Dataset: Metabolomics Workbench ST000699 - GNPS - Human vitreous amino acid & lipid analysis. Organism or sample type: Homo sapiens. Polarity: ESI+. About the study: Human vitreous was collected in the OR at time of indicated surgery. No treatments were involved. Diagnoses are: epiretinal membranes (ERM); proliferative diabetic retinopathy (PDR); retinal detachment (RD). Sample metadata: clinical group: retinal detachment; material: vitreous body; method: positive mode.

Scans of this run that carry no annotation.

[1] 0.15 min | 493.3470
327.2538=0.135
349.2321=0.048
363.1707=0.025
364.1642=0.020
364.1854=0.037
374.9334=0.018
420.2380=0.038
430.9135=0.019
476.3022=0.106
493.3503=1.000

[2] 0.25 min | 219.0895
54.9850=0.043
56.9638=0.032
71.9492=0.024
98.9701=1.000
99.9738=0.027
116.9789=0.052
158.9873=0.277
159.0236=0.141
176.9971=0.059
177.0334=0.037

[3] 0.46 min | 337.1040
104.9965=0.060
128.9538=0.023
254.9160=0.080
255.1346=0.096
277.0707=0.067
277.1929=0.034
279.0975=0.059
279.1608=0.034
284.0300=0.034
337.1026=1.000

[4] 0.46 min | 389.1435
104.9954=0.028
105.0706=0.036
220.9694=0.044
262.9599=0.025
263.0185=0.096
291.0901=0.021
302.9751=0.056
307.1422=1.000
345.0186=0.043
345.0544=0.077

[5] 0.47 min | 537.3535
249.1588=0.037
253.1351=0.050
282.0439=0.039
285.1552=0.106
299.1084=0.014
299.1187=0.041
307.1389=0.014
475.1707=0.068
537.3524=1.000

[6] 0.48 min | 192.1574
56.0517=0.049
98.0973=0.134
119.0465=0.047
128.0624=0.049
133.0635=0.050
136.0887=0.051
156.1402=0.143
157.1552=0.055
174.1506=0.485
192.1598=1.000

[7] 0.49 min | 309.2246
59.0480=0.219
59.0646=0.291
133.0728=0.437
139.1228=0.447
147.0831=0.230
164.1348=0.486
249.1019=0.299
274.1746=0.628
292.1843=0.648
309.2266=1.000

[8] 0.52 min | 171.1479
55.0570=0.152
72.0464=0.379
83.0869=0.074
89.0729=0.178
128.0621=0.017
129.0729=0.022
143.0847=0.009
171.1507=1.000

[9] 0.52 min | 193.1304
77.0404=0.147
80.0455=0.020
80.0553=0.029
93.0718=0.032
94.0643=0.326
120.0450=0.092
135.1167=0.038
136.1136=0.096
137.0726=0.231
193.1317=1.000

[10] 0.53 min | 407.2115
105.0725=0.120
106.0746=0.219
121.0636=0.141
122.0676=0.208
123.0769=0.044
222.8809=0.059
286.9807=0.050
325.0912=0.036
390.1905=1.000
407.2092=0.463

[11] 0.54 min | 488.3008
57.0725=0.030
74.0973=0.030
102.1278=0.337
127.1121=0.094
299.2217=0.097
327.2536=1.000
355.2426=0.039
355.2843=0.055
383.3156=0.081
488.3026=0.478

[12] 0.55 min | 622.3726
105.0722=0.043
121.0651=0.029
219.1736=0.917
387.1805=0.278
404.2073=0.124
622.3691=1.000
